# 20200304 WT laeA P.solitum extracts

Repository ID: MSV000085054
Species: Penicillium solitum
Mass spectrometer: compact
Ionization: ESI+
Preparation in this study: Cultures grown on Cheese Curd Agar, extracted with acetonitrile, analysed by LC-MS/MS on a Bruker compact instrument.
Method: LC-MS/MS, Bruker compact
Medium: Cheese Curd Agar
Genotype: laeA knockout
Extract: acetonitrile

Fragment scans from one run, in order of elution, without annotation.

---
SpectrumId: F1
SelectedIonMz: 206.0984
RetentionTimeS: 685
mass: [95.0864, 97.9671, 98.9552, 100.9685, 102.9469, 109.1024, 113.9629, 114.9707, 115.9635, 116.9628, 126.9649, 128.9595, 132.9579, 134.9731, 135.9704, 139.9785, 144.9568, 144.9807, 145.9751, 146.9745, 147.9750, 154.9539, 155.9740, 156.9694, 157.9865, 158.9828, 162.9865, 163.9883, 164.9848, 165.9853, 166.9860, 169.9846, 172.9859, 174.9806, 178.9980, 188.0009]
RelativeIntensity: [11, 12, 5, 9, 17, 7, 27, 4, 7, 65, 8, 10, 6, 11, 5, 15, 4, 3, 10, 32, 4, 3, 4, 6, 10, 5, 14, 13, 100, 5, 3, 4, 4, 17, 6, 40]

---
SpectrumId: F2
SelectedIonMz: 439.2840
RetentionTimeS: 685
mass: [95.0855, 109.1011, 123.1158, 164.9820, 165.1633, 183.1745, 184.1777, 201.1842, 211.0941, 221.0097, 239.0216, 241.0258, 254.0958, 255.1055, 257.2124, 258.2129, 273.1168, 275.2276, 291.1231, 302.1782, 303.1826, 311.1355, 329.1427, 331.1420, 345.1565, 346.1537, 347.1531, 348.1548, 349.1541, 403.1862, 404.1789, 405.1734, 421.1903, 422.1910, 423.1904, 437.1943]
RelativeIntensity: [19, 19, 4, 4, 4, 74, 10, 7, 4, 5, 6, 4, 4, 11, 100, 22, 8, 4, 7, 10, 4, 4, 22, 5, 7, 10, 76, 17, 14, 14, 6, 7, 18, 4, 9, 10]

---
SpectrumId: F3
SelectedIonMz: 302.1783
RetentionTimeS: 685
mass: [95.0864, 109.1034, 123.1180, 128.9637, 144.9778, 145.9803, 146.9743, 148.9767, 156.9710, 162.9904, 163.9864, 164.9836, 170.9888, 174.9805, 175.0004, 183.1716, 184.0166, 189.0054, 190.9898, 202.9960, 206.0491, 221.0082, 238.0305, 239.0273, 253.0838, 254.1082, 255.1066, 256.1042, 257.0981, 257.2106, 271.1072, 273.1182, 274.1166, 291.1218, 292.1238, 297.1128]
RelativeIntensity: [24, 25, 9, 6, 8, 6, 76, 8, 7, 7, 6, 100, 7, 17, 8, 14, 8, 6, 7, 7, 6, 13, 6, 21, 17, 7, 43, 7, 10, 19, 16, 32, 7, 22, 7, 8]

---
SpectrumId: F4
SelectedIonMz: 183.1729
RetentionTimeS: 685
mass: [95.9760, 96.9376, 97.9680, 98.9645, 99.9370, 99.9522, 99.9731, 100.8926, 100.9339, 103.0525, 108.9630, 109.9703, 112.9375, 113.9647, 114.9419, 115.9776, 116.9706, 117.9820, 118.9426, 119.0650, 121.0512, 123.0794, 126.9673, 127.9830, 128.9392, 128.9964, 131.9755, 133.0098, 138.9837, 142.9302, 149.0931, 150.9938, 154.0610, 155.9726, 161.0814, 177.1015]
RelativeIntensity: [13, 8, 100, 9, 5, 5, 5, 5, 13, 7, 4, 6, 7, 44, 5, 10, 19, 10, 11, 5, 5, 5, 19, 5, 13, 5, 5, 5, 6, 8, 6, 5, 6, 5, 5, 7]

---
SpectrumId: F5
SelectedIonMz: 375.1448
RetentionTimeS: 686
mass: [95.0865, 100.9677, 109.1016, 115.9549, 116.9642, 127.9947, 133.9656, 137.0971, 139.1579, 143.9503, 145.9665, 146.9740, 148.9894, 151.9763, 156.9693, 160.9526, 162.9614, 162.9905, 163.9838, 164.9849, 166.9855, 173.9926, 174.9768, 175.9760, 188.0151, 191.9720, 192.9777, 253.0896, 255.1063, 257.2074, 271.0953, 273.1153, 280.2655, 291.1263, 309.1374, 316.2364]
RelativeIntensity: [14, 18, 23, 15, 12, 12, 8, 15, 9, 11, 14, 83, 63, 9, 21, 16, 8, 12, 21, 100, 13, 15, 15, 10, 9, 15, 54, 18, 20, 12, 23, 19, 31, 13, 12, 9]

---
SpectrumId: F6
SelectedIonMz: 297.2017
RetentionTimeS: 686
mass: [95.0860, 97.1012, 100.0721, 103.0768, 105.0656, 107.0838, 109.1009, 110.1103, 117.9590, 119.0832, 121.1043, 123.0812, 123.1226, 125.0730, 127.1118, 127.9568, 128.9649, 129.0680, 135.0851, 135.1135, 135.9897, 139.1112, 141.0975, 141.1253, 143.9536, 156.1351, 165.0317, 169.0680, 169.1197, 183.1288, 183.1544, 255.1140, 281.0547, 283.0406, 287.2232, 293.0576]
RelativeIntensity: [100, 18, 8, 10, 14, 35, 43, 9, 8, 14, 18, 9, 8, 8, 9, 17, 8, 8, 17, 26, 8, 12, 10, 18, 8, 8, 8, 8, 16, 9, 16, 9, 8, 11, 9, 8]

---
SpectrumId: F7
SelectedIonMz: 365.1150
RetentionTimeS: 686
mass: [95.0855, 116.9616, 120.9156, 123.0844, 134.9286, 141.0009, 146.9727, 149.0207, 149.1024, 159.0073, 163.0196, 163.9841, 164.9497, 164.9842, 168.0272, 173.0544, 175.0213, 177.0033, 178.0291, 182.9501, 183.9545, 184.9507, 187.0126, 196.8455, 198.1895, 201.8638, 202.9591, 208.8983, 258.8759, 291.1247, 299.1207, 301.9543, 307.1151, 321.1422, 327.1635, 343.1532]
RelativeIntensity: [13, 15, 26, 11, 25, 9, 15, 10, 9, 10, 12, 8, 12, 31, 9, 10, 12, 10, 14, 100, 16, 32, 10, 10, 10, 9, 13, 11, 10, 13, 12, 13, 9, 9, 9, 10]

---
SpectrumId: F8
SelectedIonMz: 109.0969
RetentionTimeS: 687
mass: [95.9531, 96.0102, 97.0103, 97.9331, 97.9546, 98.9612, 99.9482, 100.9442, 101.9512, 102.9451, 104.9634]
RelativeIntensity: [6, 4, 2, 4, 5, 5, 100, 11, 6, 2, 3]

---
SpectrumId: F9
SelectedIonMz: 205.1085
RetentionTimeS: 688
mass: [95.0824, 95.9718, 96.9362, 97.9680, 98.9576, 99.9826, 100.9543, 102.9479, 103.9452, 104.9635, 105.0678, 110.9630, 113.9630, 114.9681, 115.0582, 115.9708, 116.9628, 124.9627, 126.9662, 131.9698, 134.9721, 139.9892, 144.9594, 146.9744, 148.9867, 150.9866, 154.9693, 156.9647, 160.9914, 163.9882, 164.9837, 173.0368, 176.9734, 189.0408, 192.0325, 202.9811]
RelativeIntensity: [10, 11, 12, 28, 32, 14, 11, 52, 10, 19, 15, 10, 29, 15, 11, 11, 100, 11, 20, 11, 31, 12, 17, 33, 11, 10, 14, 20, 15, 18, 54, 11, 12, 10, 10, 11]

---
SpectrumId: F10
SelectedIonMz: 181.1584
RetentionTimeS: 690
mass: [95.0675, 95.0839, 95.9751, 96.8913, 96.9352, 96.9723, 97.9023, 97.9694, 98.8937, 99.9346, 100.0299, 100.9325, 101.9504, 109.9716, 111.9641, 112.9652, 113.9628, 114.9448, 115.9795, 117.0659, 117.9458, 118.9424, 118.9599, 119.0533, 121.0354, 127.9500, 128.0091, 128.9406, 128.9853, 131.9724, 132.9579, 138.9672, 140.9577, 142.9249, 145.9832, 161.0081]
RelativeIntensity: [4, 3, 11, 3, 6, 5, 3, 100, 4, 11, 3, 10, 3, 3, 6, 4, 32, 3, 3, 3, 7, 15, 4, 3, 3, 3, 3, 7, 3, 7, 4, 3, 3, 4, 3, 4]

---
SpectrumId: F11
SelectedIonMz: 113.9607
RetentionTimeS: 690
mass: [98.0076, 98.9500, 100.9554, 102.9517, 103.9420, 104.9549, 109.9457, 111.9431]
RelativeIntensity: [60, 31, 99, 25, 100, 65, 43, 22]

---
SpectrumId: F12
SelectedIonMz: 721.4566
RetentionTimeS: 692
mass: [151.1275, 165.0121, 258.2346, 260.8795, 295.0989, 318.2388, 334.0533, 347.2296, 353.2067, 372.1879, 374.0024, 430.7704, 438.1708, 449.3876, 475.8444, 478.9005, 487.2288, 496.9790, 499.3976, 502.7990, 502.9708, 509.1188, 521.0016, 523.2947, 529.9692, 531.2714, 531.9493, 539.7158, 549.6795, 562.4835, 580.9987, 603.2450, 636.2031, 642.0189, 674.4009, 684.4321]
RelativeIntensity: [67, 71, 64, 59, 68, 100, 78, 84, 67, 89, 73, 63, 71, 70, 66, 70, 70, 68, 75, 63, 96, 66, 66, 66, 60, 73, 73, 73, 89, 62, 73, 77, 64, 64, 74, 66]

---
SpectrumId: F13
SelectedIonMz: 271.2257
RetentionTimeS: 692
mass: [95.0870, 96.0882, 96.9351, 102.9737, 105.0665, 107.0806, 108.0869, 109.1004, 109.9783, 115.9645, 115.9877, 119.9539, 121.1033, 123.1195, 125.0998, 125.9618, 133.1049, 135.0604, 142.9638, 144.9953, 157.9843, 160.0689, 160.9921, 161.9911, 170.9346, 173.0117, 175.1820, 185.0776, 185.9785, 186.1353, 192.1339, 206.8957, 213.9816, 228.0872, 228.2246, 263.8450]
RelativeIntensity: [100, 17, 11, 14, 27, 13, 19, 14, 11, 15, 14, 12, 27, 16, 12, 16, 21, 14, 15, 13, 15, 12, 13, 13, 12, 13, 13, 13, 11, 13, 13, 13, 13, 15, 12, 14]

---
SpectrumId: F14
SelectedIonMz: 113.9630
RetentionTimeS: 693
mass: [99.9514, 100.9539, 102.9517, 103.9432, 104.0158, 105.9491, 106.9430, 106.9713, 107.0123, 107.9385, 107.9562, 109.9689, 111.9365]
RelativeIntensity: [64, 66, 67, 44, 71, 51, 56, 34, 95, 62, 49, 100, 39]

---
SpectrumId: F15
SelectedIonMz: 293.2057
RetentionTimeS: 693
mass: [95.0845, 97.0655, 97.1008, 99.0792, 107.0824, 109.1011, 109.1203, 115.9620, 117.0676, 117.0807, 117.9647, 121.0984, 123.1226, 133.9673, 135.1163, 141.0077, 144.9616, 145.1079, 153.1264, 155.9702, 160.9338, 164.0488, 165.0338, 169.1220, 173.1001, 173.8666, 178.9914, 195.8747, 202.0993, 211.0094, 238.0858, 242.0524, 247.0468, 247.9693, 253.0803, 278.8428]
RelativeIntensity: [67, 27, 24, 21, 39, 42, 16, 100, 15, 15, 22, 36, 20, 14, 13, 13, 16, 15, 45, 14, 13, 16, 21, 25, 17, 13, 13, 17, 15, 17, 14, 13, 15, 15, 13, 14]

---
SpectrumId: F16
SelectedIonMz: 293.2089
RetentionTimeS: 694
mass: [95.0864, 97.0637, 100.9747, 107.0795, 109.1033, 112.9714, 114.9714, 115.9607, 116.9607, 119.0595, 119.0834, 123.0423, 128.9663, 128.9995, 131.9688, 134.9994, 136.0140, 140.9874, 142.9663, 153.1230, 157.0983, 163.1117, 165.0380, 167.0116, 169.1263, 184.1255, 184.9908, 198.9646, 201.0165, 209.1437, 212.8645, 225.0176, 243.0644, 250.8804, 253.0948, 269.1106]
RelativeIntensity: [45, 17, 17, 17, 100, 12, 13, 87, 20, 16, 42, 13, 15, 12, 23, 16, 13, 13, 13, 26, 15, 24, 21, 20, 12, 12, 12, 12, 21, 13, 12, 12, 13, 12, 24, 13]

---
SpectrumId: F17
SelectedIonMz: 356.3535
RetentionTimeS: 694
mass: [102.0559, 105.0457, 106.0847, 111.1137, 120.1059, 123.9821, 124.0462, 130.0504, 131.9212, 133.0060, 137.0955, 140.0329, 141.9711, 147.0703, 149.0187, 166.0909, 173.9972, 180.9097, 187.1221, 202.0129, 206.8430, 207.0064, 219.2079, 230.8639, 254.1366, 256.0307, 258.0786, 277.2409, 279.0861, 279.1566, 310.8800, 312.3299, 318.2462, 338.3389, 345.2317, 356.3523]
RelativeIntensity: [12, 10, 28, 12, 13, 11, 11, 11, 12, 10, 10, 9, 14, 9, 9, 14, 10, 9, 13, 12, 12, 10, 10, 12, 10, 10, 9, 9, 16, 14, 14, 15, 10, 19, 10, 100]

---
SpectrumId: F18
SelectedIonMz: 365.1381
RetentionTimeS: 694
mass: [97.9708, 105.0693, 113.9622, 127.9939, 131.9740, 140.9991, 141.9588, 141.9990, 155.0316, 157.0289, 159.1105, 185.0255, 193.0630, 195.0144, 199.0188, 201.0544, 209.0597, 239.0738, 241.0848, 255.1003, 257.0927, 265.0956, 270.1116, 277.1096, 277.1310, 303.1911, 305.1167, 311.1066, 323.1324, 324.1427, 325.1442, 326.1653, 341.1353, 343.1574, 355.1626, 357.2145]
RelativeIntensity: [28, 20, 17, 17, 15, 18, 44, 30, 22, 18, 14, 18, 22, 16, 14, 17, 22, 27, 29, 15, 16, 19, 19, 20, 19, 22, 15, 15, 51, 23, 57, 18, 28, 100, 16, 16]

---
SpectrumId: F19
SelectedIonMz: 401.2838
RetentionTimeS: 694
mass: [95.0869, 115.9580, 131.9716, 133.0992, 139.1139, 143.0725, 144.0852, 150.1158, 180.9721, 183.0135, 183.0421, 184.0128, 184.1495, 187.0413, 201.1076, 202.0403, 211.9347, 257.0872, 257.1825, 259.2339, 260.8928, 280.0147, 282.8607, 283.2604, 291.1276, 296.2916, 306.6667, 315.1542, 324.2069, 325.1449, 326.9891, 338.3428, 342.1613, 343.1576, 361.1904, 401.2821]
RelativeIntensity: [6, 6, 6, 9, 6, 5, 5, 16, 6, 7, 5, 6, 5, 7, 6, 6, 5, 6, 5, 5, 7, 5, 5, 35, 5, 5, 6, 5, 8, 21, 5, 6, 9, 21, 5, 100]

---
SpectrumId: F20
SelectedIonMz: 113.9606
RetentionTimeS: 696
mass: [97.9887, 100.9581, 103.9464, 105.9368, 107.9560, 109.9455, 110.9498, 111.9499]
RelativeIntensity: [28, 97, 100, 24, 22, 25, 21, 18]

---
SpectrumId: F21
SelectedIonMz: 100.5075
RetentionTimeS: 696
mass: [96.0056, 98.9685]
RelativeIntensity: [63, 100]

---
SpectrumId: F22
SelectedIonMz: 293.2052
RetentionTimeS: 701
mass: [95.0675, 95.0861, 95.9751, 97.0648, 97.0994, 105.0721, 107.0859, 111.0779, 115.9598, 119.0737, 119.9498, 121.1015, 121.1191, 122.9928, 128.9459, 130.9811, 133.9665, 135.1204, 137.1316, 137.9613, 138.9859, 143.9626, 149.0119, 149.0242, 149.0532, 149.1594, 149.9744, 154.9890, 165.0257, 165.1218, 167.1403, 187.0122, 215.9707, 233.1187, 260.8608, 291.2937]
RelativeIntensity: [13, 93, 12, 29, 12, 10, 29, 12, 100, 12, 16, 31, 11, 11, 10, 14, 21, 36, 10, 13, 11, 10, 15, 18, 11, 15, 12, 11, 15, 10, 14, 11, 12, 13, 13, 12]

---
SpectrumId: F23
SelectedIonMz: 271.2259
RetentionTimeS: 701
mass: [95.0845, 97.0657, 97.1054, 97.9718, 99.0788, 105.0691, 107.0853, 109.0995, 110.0731, 110.1165, 113.0989, 113.9712, 119.0809, 119.0977, 121.1009, 123.1152, 127.1077, 133.0995, 135.1139, 141.9584, 146.0018, 147.1108, 153.1402, 156.0029, 158.0006, 158.0952, 167.0913, 170.0045, 170.9933, 173.9832, 175.9173, 188.0105, 189.0170, 190.0564, 210.1087, 241.9866]
RelativeIntensity: [100, 19, 25, 12, 63, 13, 14, 45, 12, 12, 13, 13, 13, 18, 86, 31, 20, 12, 19, 22, 15, 12, 17, 15, 20, 13, 19, 14, 15, 16, 16, 14, 16, 20, 13, 12]

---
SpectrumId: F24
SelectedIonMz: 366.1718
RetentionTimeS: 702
mass: [137.0918, 140.9979, 141.0206, 165.0109, 165.0368, 167.0309, 169.0308, 183.0077, 193.0724, 195.0462, 197.0617, 213.0571, 215.0729, 225.0581, 227.0734, 229.0646, 251.1122, 255.0761, 277.1291, 279.1459, 295.1283, 299.0891, 307.1456, 312.1167, 312.1361, 321.1171, 322.1143, 323.1342, 323.1784, 324.1449, 325.1447, 326.1473, 341.1488, 342.1728, 343.1596, 344.1663]
RelativeIntensity: [8, 11, 11, 8, 14, 12, 11, 13, 11, 20, 18, 10, 11, 14, 14, 12, 21, 11, 10, 8, 10, 16, 10, 9, 9, 15, 8, 41, 9, 10, 61, 9, 27, 21, 100, 18]

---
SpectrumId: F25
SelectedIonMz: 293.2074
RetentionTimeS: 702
mass: [95.0863, 97.0627, 99.0848, 101.0668, 107.0840, 109.1007, 115.9608, 117.9589, 119.0846, 121.1058, 122.9899, 124.1165, 130.0187, 133.9679, 135.1198, 137.0952, 140.9600, 149.1321, 152.1023, 161.0948, 161.1279, 165.0143, 180.9173, 183.1365, 189.0193, 190.8899, 203.8963, 205.1450, 207.0094, 230.8437, 230.9198, 239.9011, 244.9733, 245.1264, 265.0284, 269.0840]
RelativeIntensity: [77, 29, 11, 11, 37, 39, 100, 23, 16, 17, 12, 12, 12, 15, 17, 16, 12, 11, 12, 13, 16, 15, 12, 12, 14, 14, 14, 13, 11, 11, 13, 12, 11, 17, 13, 14]

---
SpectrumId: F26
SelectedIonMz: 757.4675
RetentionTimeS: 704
mass: [109.0988, 133.9689, 165.0291, 196.0181, 204.0790, 205.0105, 222.1436, 223.0669, 268.1205, 298.0054, 318.2476, 363.8237, 377.8779, 421.0036, 427.3635, 437.9200, 445.7812, 459.2532, 488.2989, 507.0749, 510.1538, 528.0480, 543.6854, 547.4160, 548.2474, 566.1075, 568.5921, 579.0596, 580.3102, 591.6219, 594.1440, 600.5944, 624.7560, 629.8995, 664.3417, 757.4746]
RelativeIntensity: [12, 10, 10, 10, 14, 12, 10, 11, 10, 11, 11, 10, 10, 12, 10, 11, 11, 15, 10, 11, 17, 13, 10, 10, 13, 11, 11, 12, 11, 11, 11, 10, 10, 10, 11, 100]

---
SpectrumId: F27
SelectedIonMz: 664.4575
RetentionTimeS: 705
mass: [107.0872, 121.0669, 129.1111, 131.0727, 133.0857, 134.0906, 147.0836, 165.0942, 167.0899, 175.0943, 177.1111, 191.1044, 205.0170, 221.1574, 231.1790, 233.1908, 234.2000, 259.2101, 277.2188, 278.2183, 279.2329, 283.0861, 301.0919, 303.2337, 321.2371, 335.1606, 381.1795, 382.4526, 400.2550, 410.2088, 479.8315, 501.4212, 528.0121, 553.1752, 557.8022, 615.0627]
RelativeIntensity: [8, 18, 9, 13, 100, 20, 9, 23, 8, 8, 64, 15, 8, 14, 10, 44, 15, 14, 61, 22, 9, 8, 8, 10, 10, 13, 10, 10, 8, 9, 9, 12, 8, 10, 8, 9]

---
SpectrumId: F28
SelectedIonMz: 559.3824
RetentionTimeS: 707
mass: [95.0657, 121.0635, 133.0860, 134.0855, 144.9774, 145.1015, 147.0780, 149.1511, 163.0738, 165.0936, 175.1203, 177.1184, 181.0167, 195.1119, 231.1962, 233.1922, 234.1958, 247.1709, 277.2186, 278.2166, 283.0307, 291.0125, 333.1714, 334.8485, 337.8391, 342.1643, 360.2508, 370.7768, 379.2691, 382.1665, 386.7622, 387.0137, 388.2282, 424.1246, 436.8418, 475.0640]
RelativeIntensity: [13, 82, 75, 23, 15, 13, 29, 14, 13, 56, 16, 27, 16, 13, 13, 100, 46, 13, 96, 15, 13, 13, 16, 17, 14, 17, 13, 14, 14, 16, 17, 13, 13, 14, 13, 13]

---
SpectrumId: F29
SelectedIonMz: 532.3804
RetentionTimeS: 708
mass: [111.1167, 121.0657, 122.0728, 125.1004, 131.0661, 133.0851, 134.0887, 135.0893, 147.0796, 149.0944, 163.1068, 165.0906, 166.0952, 177.1113, 186.0712, 191.1015, 195.1238, 209.1193, 210.1217, 211.1292, 221.1337, 233.1902, 234.1931, 259.2070, 271.8792, 277.2166, 278.2183, 299.1302, 309.0396, 332.3031, 359.2126, 368.1840, 396.2005, 403.2205, 403.2481, 516.3508]
RelativeIntensity: [4, 66, 6, 5, 6, 100, 7, 7, 24, 13, 5, 42, 8, 26, 4, 5, 6, 19, 4, 4, 4, 68, 17, 9, 5, 94, 15, 5, 5, 4, 5, 4, 4, 11, 10, 5]

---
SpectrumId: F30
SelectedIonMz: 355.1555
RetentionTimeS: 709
mass: [105.0346, 109.1240, 121.0634, 149.1368, 150.0098, 151.0235, 156.9738, 159.9897, 163.0212, 167.0142, 167.0321, 168.1202, 171.0469, 183.0132, 193.0650, 197.0205, 203.0620, 206.0416, 209.0229, 229.0536, 233.0930, 237.0571, 251.0680, 255.0776, 269.0755, 271.2439, 277.0868, 278.0943, 279.1033, 280.1070, 281.1214, 282.1164, 295.0953, 297.1174, 299.1229, 299.1469]
RelativeIntensity: [26, 16, 37, 21, 16, 17, 20, 16, 17, 17, 15, 17, 19, 23, 19, 15, 18, 16, 18, 24, 24, 23, 17, 19, 22, 17, 28, 17, 100, 45, 97, 26, 18, 18, 32, 33]

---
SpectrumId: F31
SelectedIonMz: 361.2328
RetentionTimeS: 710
mass: [101.0515, 102.0635, 105.0336, 106.0412, 111.1275, 113.1409, 115.9623, 136.0349, 155.9685, 160.0420, 163.0772, 172.0917, 172.8694, 176.1425, 187.0049, 192.0043, 194.9322, 197.0160, 199.9752, 211.8389, 233.1947, 238.1020, 240.9384, 249.1105, 250.0994, 256.0711, 258.0324, 263.7781, 276.1248, 277.8550, 290.1438, 298.0774, 298.9644, 302.2211, 303.1354, 361.2362]
RelativeIntensity: [8, 5, 36, 6, 5, 5, 6, 6, 5, 5, 28, 6, 6, 5, 7, 5, 5, 6, 6, 5, 6, 6, 6, 7, 6, 6, 7, 8, 7, 6, 6, 6, 5, 6, 8, 100]

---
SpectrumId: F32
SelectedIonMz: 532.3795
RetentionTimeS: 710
mass: [113.1334, 121.0655, 123.0482, 123.1154, 133.0867, 134.0860, 147.0849, 155.0801, 163.1439, 165.0912, 167.0666, 177.1113, 192.1244, 209.1177, 210.1280, 223.1035, 227.1435, 231.2475, 233.1907, 234.1852, 235.0095, 251.0289, 251.0540, 277.2136, 278.2197, 279.2332, 304.0254, 334.1512, 348.1541, 349.1504, 353.1879, 368.2342, 368.9172, 389.9771, 403.2360, 487.2416]
RelativeIntensity: [11, 43, 7, 11, 100, 9, 16, 8, 7, 89, 8, 22, 10, 31, 11, 7, 9, 8, 91, 14, 8, 8, 8, 67, 20, 8, 9, 9, 9, 9, 11, 7, 7, 9, 18, 8]

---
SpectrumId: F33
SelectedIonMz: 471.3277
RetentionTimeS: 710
mass: [95.0903, 113.0894, 119.0467, 121.0640, 122.0840, 133.0856, 133.9699, 135.0818, 135.1131, 137.1361, 147.0780, 149.1008, 165.0879, 175.0610, 195.0591, 195.1000, 198.9954, 202.0595, 209.1188, 233.1919, 234.1982, 241.0724, 249.1153, 273.0655, 277.2164, 278.2166, 281.1365, 285.1582, 290.0363, 299.1313, 325.9268, 336.0808, 339.2708, 344.1308, 437.1895, 456.9369]
RelativeIntensity: [9, 9, 12, 100, 8, 54, 9, 9, 11, 14, 17, 16, 30, 10, 11, 11, 9, 8, 16, 67, 13, 12, 9, 14, 53, 20, 10, 9, 10, 10, 9, 8, 9, 11, 12, 8]

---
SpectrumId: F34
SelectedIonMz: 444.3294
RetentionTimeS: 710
mass: [95.0824, 99.0962, 103.0556, 105.0327, 121.0646, 121.1054, 133.0881, 134.0858, 135.0798, 141.1711, 147.0798, 149.0217, 163.1138, 165.0895, 186.0042, 206.1055, 209.1303, 216.0488, 225.0566, 227.1378, 233.1924, 234.1877, 253.1415, 254.1446, 275.2102, 277.2127, 278.2250, 281.1365, 283.1520, 283.1933, 290.0260, 298.2719, 299.1374, 315.1796, 317.1387, 365.0018]
RelativeIntensity: [12, 11, 10, 11, 100, 9, 71, 13, 15, 11, 23, 11, 11, 78, 9, 9, 14, 12, 9, 9, 69, 13, 11, 9, 10, 29, 11, 12, 16, 10, 9, 12, 22, 21, 9, 12]

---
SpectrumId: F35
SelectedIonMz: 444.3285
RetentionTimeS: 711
mass: [97.1038, 105.0312, 107.0236, 113.1349, 118.0777, 121.0674, 121.1032, 122.0708, 127.1085, 129.1086, 133.0852, 147.0773, 149.0307, 149.0429, 157.1269, 165.0930, 174.9914, 177.1062, 179.1158, 189.0154, 191.0132, 200.0012, 209.0207, 209.1104, 209.1377, 227.0322, 233.1900, 234.1897, 277.2188, 278.2155, 283.2875, 315.1878, 324.3302, 338.2114, 341.0120, 376.7697]
RelativeIntensity: [16, 17, 16, 13, 19, 93, 13, 38, 19, 14, 100, 16, 19, 23, 13, 80, 16, 24, 13, 20, 23, 15, 14, 15, 30, 14, 91, 27, 37, 19, 15, 24, 27, 14, 17, 13]

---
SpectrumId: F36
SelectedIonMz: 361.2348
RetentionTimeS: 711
mass: [97.1016, 105.0331, 105.0710, 106.0471, 107.0518, 107.0858, 109.0620, 109.0992, 121.0648, 133.9615, 148.0815, 149.0129, 152.0535, 158.9945, 163.0777, 164.0716, 164.1247, 196.8708, 214.9358, 219.8889, 221.8565, 232.0239, 237.1045, 238.1720, 242.8190, 243.1143, 249.1051, 249.1273, 273.9319, 277.0937, 293.2045, 295.0538, 305.1969, 323.1770, 347.8900, 361.2319]
RelativeIntensity: [13, 77, 10, 9, 9, 9, 15, 11, 9, 10, 8, 10, 8, 9, 60, 13, 8, 11, 9, 10, 9, 9, 8, 9, 9, 9, 10, 9, 14, 13, 8, 8, 9, 13, 10, 100]

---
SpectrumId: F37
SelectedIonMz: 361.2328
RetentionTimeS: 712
mass: [95.0859, 105.0332, 111.0500, 113.9718, 117.9361, 127.0438, 131.0518, 132.9355, 136.0391, 139.1065, 151.0245, 155.1453, 163.0770, 171.9983, 175.1330, 179.8871, 192.9956, 195.8353, 197.8489, 199.0109, 200.0479, 208.8818, 213.0229, 229.0941, 232.1709, 233.8010, 236.0035, 249.1082, 253.0952, 265.3125, 285.9176, 286.8765, 296.8597, 300.0539, 317.7975, 361.2308]
RelativeIntensity: [13, 100, 12, 9, 9, 11, 10, 11, 9, 10, 9, 9, 61, 9, 10, 10, 10, 11, 9, 9, 9, 10, 9, 11, 9, 9, 11, 16, 8, 10, 9, 8, 11, 10, 9, 96]

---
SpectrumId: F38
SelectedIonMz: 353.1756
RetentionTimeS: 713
mass: [95.0866, 104.9657, 126.9910, 127.9930, 138.0234, 142.9765, 143.0036, 145.0092, 153.0004, 155.0138, 162.9935, 165.0372, 167.0086, 168.9945, 170.0025, 172.0175, 174.9967, 179.1567, 181.0074, 185.0159, 203.0225, 206.0360, 215.0491, 220.0505, 229.0693, 233.0412, 237.0594, 238.0715, 252.1638, 255.0631, 283.1133, 331.1430, 333.1737, 334.1613, 335.1715, 336.1799]
RelativeIntensity: [17, 19, 21, 22, 16, 19, 30, 24, 22, 26, 16, 25, 21, 27, 23, 16, 17, 17, 19, 19, 17, 29, 30, 22, 37, 17, 29, 25, 16, 16, 22, 31, 17, 28, 100, 38]

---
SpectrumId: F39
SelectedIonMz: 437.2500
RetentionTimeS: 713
mass: [105.0353, 109.1017, 119.0865, 123.1186, 125.0933, 127.1119, 147.1147, 164.0933, 165.0138, 165.0345, 168.0272, 170.0073, 181.0123, 182.0126, 182.0346, 207.0766, 263.1068, 266.0981, 278.0925, 282.0789, 290.3391, 293.3229, 295.1248, 334.1725, 335.1850, 336.1702, 337.2071, 339.0982, 347.1888, 352.1899, 352.2131, 353.1829, 353.2433, 369.1955, 391.6781, 399.2605]
RelativeIntensity: [14, 44, 12, 10, 14, 32, 13, 9, 9, 12, 14, 11, 100, 9, 12, 11, 10, 11, 16, 9, 9, 9, 13, 10, 33, 21, 10, 9, 9, 9, 14, 20, 10, 10, 9, 9]

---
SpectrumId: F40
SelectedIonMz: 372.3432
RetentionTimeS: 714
mass: [95.0855, 97.0628, 97.1045, 98.0997, 109.0981, 115.9581, 121.1028, 123.1145, 135.1129, 144.9796, 163.0057, 165.0887, 171.1098, 173.1281, 175.0826, 177.1658, 178.1565, 191.9864, 197.1238, 201.8786, 212.8671, 221.2013, 224.1020, 236.8755, 237.1877, 266.9967, 283.2634, 284.2677, 284.3240, 285.0177, 285.2661, 304.0124, 310.3163, 325.3331, 326.0836, 333.1710]
RelativeIntensity: [12, 5, 5, 3, 4, 3, 4, 5, 4, 3, 2, 2, 3, 5, 4, 3, 3, 2, 3, 2, 3, 3, 2, 2, 2, 4, 100, 23, 2, 2, 3, 3, 3, 5, 3, 3]
